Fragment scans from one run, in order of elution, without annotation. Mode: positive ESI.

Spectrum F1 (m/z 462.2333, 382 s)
mz_values = [151.0508,168.0784,177.0691,194.0988,217.0648,232.1503,251.1473,288.1810,289.1858,294.3033,312.3132,341.1735,356.2067,372.2438,392.1906,398.2574,404.3085,426.2567,427.2599,434.2389,436.2316,462.2335]
intensity_values = [95,32,11,7,25,8,6,36,8,101,11,7,6,9,14,18,13,105,30,20,7,999]

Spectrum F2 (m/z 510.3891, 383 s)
mz_values = [86.0622,104.0758,105.0795,124.9716,184.0519,185.0552,510.3886]
intensity_values = [92,999,63,183,776,43,559]

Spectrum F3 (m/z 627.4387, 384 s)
mz_values = [323.1871,325.2031,326.2065,327.2172]
intensity_values = [61,999,211,103]

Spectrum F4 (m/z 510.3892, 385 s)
mz_values = [86.0624,104.0759,105.0789,124.9721,184.0521,185.0557,510.3898]
intensity_values = [98,999,59,219,780,56,635]

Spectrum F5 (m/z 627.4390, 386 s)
mz_values = [323.1875,325.2031,326.2069,327.2180]
intensity_values = [86,999,194,173]

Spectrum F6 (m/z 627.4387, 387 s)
mz_values = [323.1879,324.1904,325.2033,326.2067,327.2185,328.2224]
intensity_values = [153,64,999,189,293,53]

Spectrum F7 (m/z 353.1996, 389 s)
mz_values = [91.0213,93.0367,95.0530,105.0388,106.0423,107.0553,109.0698,119.0559,121.0735,122.0691,131.0590,133.0739,135.0916,143.0591,145.0741,147.0916,159.0926,171.0930,187.1256,204.1183,308.3191,353.1992]
intensity_values = [124,94,97,999,119,74,61,127,62,50,92,183,50,54,81,71,73,62,62,55,83,800]

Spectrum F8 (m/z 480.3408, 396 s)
mz_values = [98.0645,98.9520,154.9863,308.3197,309.3228,326.3304,327.3351,480.3415]
intensity_values = [50,43,70,999,268,155,45,93]

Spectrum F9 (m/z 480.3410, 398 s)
mz_values = [98.0641,98.9524,154.9858,308.3197,309.3226,326.3315,327.3334,406.3018,480.3401]
intensity_values = [61,41,56,999,264,186,65,43,92]

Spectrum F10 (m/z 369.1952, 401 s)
mz_values = [93.0368,105.0390,107.0547,109.0709,119.0571,121.0723,131.0582,133.0737,135.0898,145.0762,147.0901,149.1083,157.0769,159.0925,161.1090,173.1093,199.1295,307.1913,309.2078,327.2177,367.2154,369.1952]
intensity_values = [58,62,67,52,109,85,63,69,48,60,41,47,58,64,46,39,41,81,39,53,312,999]

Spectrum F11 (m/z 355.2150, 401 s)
mz_values = [310.3350,311.3399,353.1991,355.2151]
intensity_values = [999,198,123,797]

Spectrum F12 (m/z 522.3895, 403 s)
mz_values = [86.0631,104.0756,124.9715,166.0391,181.0047,184.0522,185.0564,240.0827,241.0868,519.2548,522.3885]
intensity_values = [185,779,264,68,260,999,50,312,53,42,935]

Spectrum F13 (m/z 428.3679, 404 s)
mz_values = [84.9943,85.9969,144.0761,267.2553,369.2918,370.2951,428.3677]
intensity_values = [792,36,120,42,163,43,999]

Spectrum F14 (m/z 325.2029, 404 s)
mz_values = [91.0195,98.9515,105.0399,109.0694,119.0572,123.0884,131.0574,142.0539,147.0917,157.0778,159.0932,161.1117,169.0799,171.0948,180.0697,182.0855,194.0826,197.1111,223.1285,265.1798,323.1871,325.2025]
intensity_values = [19,18,44,26,19,23,19,18,33,34,55,26,45,20,23,25,17,43,22,31,173,999]

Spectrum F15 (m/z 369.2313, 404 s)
mz_values = [93.0368,105.0387,107.0551,119.0571,121.0716,133.0742,147.0917,159.0935,161.1093,309.2094,327.2179,367.2152,369.2269]
intensity_values = [57,70,71,54,69,93,52,43,43,45,56,999,108]

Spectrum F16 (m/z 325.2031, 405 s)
mz_values = [81.0328,95.0531,105.0391,121.0717,133.0745,143.0567,145.0730,156.0671,157.0750,168.0679,169.0772,179.0627,181.0829,183.0951,185.1048,193.0814,197.1115,199.1276,209.1158,267.1937,323.1880,325.2028]
intensity_values = [19,22,57,37,26,19,19,22,33,20,20,27,23,36,21,40,34,18,29,19,147,999]

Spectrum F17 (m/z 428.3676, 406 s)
mz_values = [84.9941,85.9989,109.0707,133.0745,144.0758,145.0777,147.0910,191.0863,267.2556,341.1700,343.1835,359.1820,367.2156,369.2285,369.2917,370.2948,387.1790,428.3676]
intensity_values = [831,46,54,60,169,66,39,34,75,76,42,61,50,38,221,38,36,999]

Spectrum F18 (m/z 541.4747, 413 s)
mz_values = [95.0525,107.0544,109.0708,119.0570,121.0723,123.0869,133.0750,135.0894,145.0761,147.0902,149.1072,159.0931,161.1086,163.1238,173.1107,175.1259,187.1277,199.1277,201.1438,203.1601,215.1624,541.4743]
intensity_values = [262,447,458,350,413,334,260,413,387,395,276,292,332,245,444,274,384,317,365,249,236,999]

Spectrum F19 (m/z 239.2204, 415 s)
mz_values = [67.0173,69.0324,71.0137,79.0173,81.0351,82.9442,83.0512,91.0234,93.0370,95.0531,99.0480,109.0704,123.0881,135.0536,137.1051,157.0753,179.1223,183.0960]
intensity_values = [138,113,58,98,686,43,146,45,79,999,84,336,117,40,43,47,64,45]

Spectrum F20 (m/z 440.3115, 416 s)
mz_values = [124.0078,125.0158,152.0434,153.0476,166.0612,194.0951,222.1295,236.1467,264.1794,306.2273,360.3146,361.3172,362.2954,376.3104,377.3136,425.2869,426.2906,440.3111]
intensity_values = [13,9,87,8,17,14,11,14,9,10,61,15,10,188,47,22,8,999]

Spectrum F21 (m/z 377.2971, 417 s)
mz_values = [123.0521,179.1212,180.1247,377.2965]
intensity_values = [82,999,112,277]

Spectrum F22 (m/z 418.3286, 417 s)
mz_values = [108.0171,336.3158,337.3202,354.3274,355.3306]
intensity_values = [125,418,95,999,219]

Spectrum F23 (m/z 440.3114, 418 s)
mz_values = [124.0086,125.0161,130.0017,149.0567,152.0434,153.0477,163.0734,166.0603,176.0828,194.0944,222.1292,236.1465,264.1796,306.2272,360.3148,361.3179,362.2946,376.3104,377.3141,425.2873,440.3115]
intensity_values = [18,18,10,8,105,10,9,21,9,17,10,19,10,9,73,18,20,192,50,24,999]

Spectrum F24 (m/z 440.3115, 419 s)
mz_values = [124.0090,125.0170,130.0025,149.0553,152.0435,153.0472,163.0737,166.0606,176.0830,194.0943,222.1283,236.1467,264.1801,306.2299,360.3149,361.3187,362.2949,376.3112,377.3134,421.2625,425.2878,440.3114]
intensity_values = [24,16,17,11,115,10,12,25,12,20,17,17,12,11,70,13,16,186,49,12,29,999]

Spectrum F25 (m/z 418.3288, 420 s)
mz_values = [108.0172,336.3159,337.3200,354.3274,355.3308]
intensity_values = [145,469,113,999,225]

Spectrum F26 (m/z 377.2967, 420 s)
mz_values = [95.0527,107.0542,109.0344,111.0500,119.0563,121.0729,123.0519,124.0552,133.0738,135.0534,135.0899,137.0691,147.0910,161.1084,179.1213,180.1253,303.2199,321.2316,322.2359,335.2475,359.2865,377.2975]
intensity_values = [43,44,67,35,41,56,715,56,50,54,45,67,39,48,283,35,62,732,130,43,91,999]

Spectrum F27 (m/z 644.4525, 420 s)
mz_values = [104.0757,105.0798,132.0749,323.1885,325.2022,326.2076,327.2187,339.1827,341.1994,342.2019,343.2137,520.5077,641.4177,642.4215,644.4520]
intensity_values = [385,18,127,17,85,21,32,60,116,28,27,17,135,97,999]

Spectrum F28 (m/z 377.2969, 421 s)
mz_values = [95.0535,107.0550,109.0343,119.0564,121.0720,123.0521,124.0552,135.0538,137.0678,147.0908,161.1117,179.1218,180.1259,303.2175,310.2995,311.1772,311.3039,321.2316,322.2357,329.1875,359.2855,377.2965]
intensity_values = [67,55,85,60,59,617,46,58,58,54,45,583,93,68,117,115,114,635,100,68,98,999]

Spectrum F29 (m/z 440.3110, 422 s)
mz_values = [81.0356,83.0509,95.0529,149.0549,152.0431,153.0462,159.0943,166.0602,194.0947,236.1431,306.2285,311.1751,360.3157,361.3168,362.2935,376.3102,377.3121,421.2627,423.3132,425.2879,437.3398,440.3113]
intensity_values = [12,11,12,12,83,16,11,21,25,19,12,12,73,14,17,181,66,13,17,21,17,999]

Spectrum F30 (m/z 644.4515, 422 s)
mz_values = [104.0760,132.0744,264.2543,280.2502,311.1788,323.1861,324.1902,325.2036,326.2042,327.2174,329.1878,339.1836,340.1862,341.1993,342.2027,343.2153,520.5104,521.5090,597.4198,641.4160,642.4194,644.4493]
intensity_values = [370,129,67,41,33,54,32,411,90,163,33,314,103,581,131,128,54,39,58,738,476,999]

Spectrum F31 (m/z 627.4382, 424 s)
mz_values = [325.2028,326.2063,327.2172,343.2134,359.1805,473.3128,473.8148]
intensity_values = [999,224,107,48,40,80,56]

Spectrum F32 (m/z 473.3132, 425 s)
mz_values = [81.0352,93.0370,95.0531,107.0544,109.0707,121.0725,180.0770,189.0832,229.0989,322.1949,322.6953,331.1972,341.1692,342.1706,359.1808,360.1850,377.1922,395.2027,412.2763,427.2106,445.2208,473.3114]
intensity_values = [137,144,325,137,120,165,121,165,121,289,156,162,788,176,999,243,464,224,143,179,155,432]

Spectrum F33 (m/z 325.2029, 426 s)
mz_values = [81.0349,93.0383,95.0534,105.0369,107.0543,111.0504,117.0406,119.0576,121.0710,124.9611,133.0746,143.0632,145.0705,147.0943,157.0771,161.1089,165.0371,242.0574,257.0903,265.0920,323.1858,325.2022]
intensity_values = [34,51,29,27,35,25,23,39,25,32,50,17,20,22,40,18,25,25,21,18,157,999]

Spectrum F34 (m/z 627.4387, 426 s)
mz_values = [325.2032,326.2067,327.2171,343.2150,473.3139,473.8154]
intensity_values = [999,223,101,52,53,41]

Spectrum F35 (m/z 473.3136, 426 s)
mz_values = [81.0349,93.0370,95.0530,107.0551,121.0710,180.0777,189.0816,315.2183,322.1935,322.6958,331.1976,341.1688,342.1707,359.1800,360.1852,377.1923,395.2025,412.2766,413.2814,414.2827,427.2108,445.2223]
intensity_values = [57,61,125,58,56,49,60,50,86,57,55,287,80,432,86,145,63,999,230,51,68,52]

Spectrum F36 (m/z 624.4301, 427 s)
mz_values = [325.2032,326.2066,473.3134,473.8156,540.0045,622.0290]
intensity_values = [601,83,65,46,65,999]

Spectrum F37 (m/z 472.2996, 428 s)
mz_values = [97.0690,315.2176,375.2415,412.2760,413.2792,414.2821,472.2989]
intensity_values = [30,31,33,652,194,37,999]

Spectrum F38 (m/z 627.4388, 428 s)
mz_values = [323.1876,325.2031,326.2062,327.2182,328.2209,624.0375,625.4205]
intensity_values = [128,999,229,254,47,65,40]

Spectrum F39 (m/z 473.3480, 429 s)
mz_values = [71.0485,85.0676,96.9965,97.0691,103.0084,107.0568,121.0729,133.0739,145.0242,145.0760,147.0893,161.1089,171.0946,257.2098,315.2191,375.2438,412.2758,413.2829,419.3245,437.3372,455.3395,471.3243]
intensity_values = [76,80,147,151,137,61,61,54,64,89,68,75,123,67,76,58,999,232,60,73,111,111]

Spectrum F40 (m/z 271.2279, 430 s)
mz_values = [81.0351,93.0369,95.0528,105.0392,107.0547,109.0703,119.0563,121.0729,131.0579,133.0737,135.0901,145.0752,147.0906,157.0755,159.0931,161.1082,173.1097,175.1255,187.1258,201.1442,269.2119,271.2292]
intensity_values = [381,598,410,802,999,563,652,604,461,530,512,707,734,350,739,550,449,419,384,327,351,452]

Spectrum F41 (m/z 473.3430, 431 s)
mz_values = [68.9960,71.0485,85.0669,86.0700,87.0093,95.0555,96.9964,97.0680,99.0849,103.0078,115.0094,131.0559,141.1383,145.0238,145.0782,146.0267,157.0242,165.0656,327.2781,412.2754,413.2820,471.3339]
intensity_values = [359,287,543,65,79,59,999,77,151,475,68,54,71,476,53,59,130,63,203,672,116,182]

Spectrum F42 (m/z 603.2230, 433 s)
mz_values = [482.2048,483.2131,484.1868,484.2174,488.2164,497.1941,498.2016,499.2086,500.2143,501.2219,516.2122,520.2075,525.1888,526.1964,527.2053,528.2086,529.2137,530.1944,543.2025,544.2068,545.2118,603.2230]
intensity_values = [52,99,43,42,46,50,603,723,297,111,53,82,56,114,814,280,122,45,116,154,51,999]

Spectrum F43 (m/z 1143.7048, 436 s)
mz_values = [513.3366,514.3413,515.3431,653.3454,654.3508]
intensity_values = [999,287,65,226,91]

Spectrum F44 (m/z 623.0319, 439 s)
mz_values = [289.9298,323.1882,325.2017,331.9429,333.9374,339.1846,341.1980,351.9525,353.9439,393.9635,413.9692,415.9640,455.9843,457.9802,475.9915,477.9839,478.9789,540.0031,541.0071,558.0144,623.0311]
intensity_values = [42,86,97,74,36,50,48,59,36,156,81,107,124,51,147,244,38,730,84,222,999]

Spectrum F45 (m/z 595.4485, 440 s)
mz_values = [306.1988,309.2075,310.2108,315.2044,315.7063,324.2105,449.3206,449.8215]
intensity_values = [82,999,222,268,117,40,80,62]

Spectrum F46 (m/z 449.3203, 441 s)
mz_values = [107.0549,135.0898,159.0921,163.1246,172.0783,181.0849,190.0898,247.1378,256.1438,306.1991,306.7004,315.2044,315.7063,316.2076,324.2111,324.7118,325.1727,343.1850,344.1891,361.1962,379.2073,449.3206]
intensity_values = [68,92,45,116,54,129,46,63,84,393,199,999,496,139,191,104,113,314,79,185,71,132]

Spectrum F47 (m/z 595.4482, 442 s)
mz_values = [306.1984,306.7007,309.2074,310.2109,315.2046,315.7060,324.2100,343.1856,449.3205,449.8218]
intensity_values = [85,44,999,218,271,130,45,42,88,62]

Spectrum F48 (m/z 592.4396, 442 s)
mz_values = [306.1988,309.2074,310.2112,315.2050,315.7065,324.2106,449.3201,449.8221]
intensity_values = [68,999,130,334,139,51,178,129]

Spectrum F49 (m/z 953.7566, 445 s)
mz_values = [75.0079,93.0218,327.3150,345.3268,346.3300,423.3409]
intensity_values = [46,219,56,999,238,56]

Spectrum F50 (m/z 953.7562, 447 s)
mz_values = [75.0083,93.0216,327.3163,345.3269,346.3300,423.3408,424.3165,474.8224,475.3278,499.3570,553.2556]
intensity_values = [59,268,61,999,219,64,42,77,52,98,74]

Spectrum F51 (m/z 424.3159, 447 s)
mz_values = [109.0193,136.0464,137.0523,150.0639,151.0686,178.0986,206.1323,220.1496,248.1830,276.2163,290.2325,346.2979,360.3144,361.3183,409.2915,410.2951,422.2985,424.3157]
intensity_values = [14,73,9,46,6,24,20,32,13,9,9,12,146,32,24,6,8,999]

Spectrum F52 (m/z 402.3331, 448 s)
mz_values = [108.0172,338.3316,339.3350]
intensity_values = [116,999,214]

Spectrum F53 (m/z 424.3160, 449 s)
mz_values = [109.0188,136.0466,137.0530,148.0483,150.0636,178.0982,206.1327,220.1491,248.1829,276.2154,290.2324,346.2992,358.2967,360.3147,361.3177,362.3235,409.2909,410.2945,422.3000,424.3156]
intensity_values = [10,84,10,8,53,29,24,34,12,8,10,13,8,137,30,7,27,7,28,999]

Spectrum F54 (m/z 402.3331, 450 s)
mz_values = [108.0172,151.0511,338.3316,339.3354]
intensity_values = [121,46,999,218]

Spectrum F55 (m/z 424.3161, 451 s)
mz_values = [109.0184,109.0729,119.0571,136.0470,150.0636,159.0929,178.0992,206.1349,220.1492,221.1530,248.1832,276.2159,290.2298,346.2997,347.3056,358.2960,360.3146,361.3170,409.2918,410.2907,422.2987,424.3154]
intensity_values = [8,9,11,68,50,10,37,25,36,11,18,17,10,19,10,13,144,45,19,9,32,999]

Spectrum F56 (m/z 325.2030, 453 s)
mz_values = [69.0324,93.0360,105.0383,107.0525,109.0697,117.0384,119.0563,133.0729,147.0937,159.0539,159.0918,171.0943,172.0789,173.1121,183.0983,184.1862,214.1530,269.2115,282.2982,323.1425,323.1877,325.2021]
intensity_values = [18,51,36,38,41,18,19,49,29,20,59,22,26,43,19,21,21,31,24,41,204,999]

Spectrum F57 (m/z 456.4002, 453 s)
mz_values = [84.9944,144.0755,184.0537,295.2876,397.3235,398.3264,456.3994]
intensity_values = [638,98,27,37,184,54,999]

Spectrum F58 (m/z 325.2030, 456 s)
mz_values = [81.0354,95.0531,107.0530,109.0694,119.0582,121.0723,130.9723,131.0612,135.0894,140.0580,147.0903,149.1119,159.0956,164.0779,173.0867,173.1125,197.0697,207.0541,271.2292,323.1321,323.1860,325.2032]
intensity_values = [36,20,36,37,30,25,23,15,21,17,37,18,20,17,52,24,15,16,19,15,159,999]

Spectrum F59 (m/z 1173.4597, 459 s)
mz_values = [587.2281,588.2312,589.2410,590.2457]
intensity_values = [999,403,210,55]

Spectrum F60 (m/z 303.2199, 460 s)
mz_values = [81.0346,93.0368,95.0524,105.0390,107.0548,109.0708,119.0563,121.0728,131.0574,133.0744,135.0535,135.0900,143.0591,145.0753,147.0907,149.0712,149.1069,159.0931,161.1081,171.0955,173.1096,175.1250]
intensity_values = [407,766,406,663,921,613,999,683,277,601,654,495,295,558,626,341,288,529,511,312,379,287]

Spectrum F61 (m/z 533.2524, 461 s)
mz_values = [500.2176,505.2556,515.2419,516.2447,517.2491,518.2268,533.2530]
intensity_values = [111,96,999,390,73,62,918]

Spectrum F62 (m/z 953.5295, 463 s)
mz_values = [184.0506,339.1944,355.1788,485.3626,511.3566,621.3840,623.4076,625.4236,637.3910,639.3966,640.4108,641.4153,651.2970,652.3043,655.3976,705.3498,706.3542,791.4772,949.5988,950.6320,951.5674,953.5281]
intensity_values = [18,16,13,22,15,14,18,23,19,26,19,29,96,36,18,42,30,21,12,15,52,999]

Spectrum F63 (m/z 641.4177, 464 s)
mz_values = [323.1873,324.1939,325.2028,326.2043,327.2174,337.1659,338.1712,339.1834,340.1875,341.1992,342.2038,343.2157,355.1776,356.1817,357.1920,518.4896,638.3849,639.4038,641.4180]
intensity_values = [67,33,191,24,51,55,39,271,65,200,45,21,44,22,43,24,43,495,999]

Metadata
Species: Sarcophyton glaucum
MS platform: maXis
Preparation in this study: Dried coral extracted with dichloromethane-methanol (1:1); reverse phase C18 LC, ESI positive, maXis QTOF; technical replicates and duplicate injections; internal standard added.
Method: C18 reverse phase, ESI positive, maXis
Strain: S. glaucum clade F
Extract: dichloromethane-methanol (1:1)
Setting: Short Drop-Off
Material: soft coral crude extract
Latitude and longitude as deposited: 7.27 N, 134.53 E
Dataset: Sarcophyton coral samples from Palau
Keywords: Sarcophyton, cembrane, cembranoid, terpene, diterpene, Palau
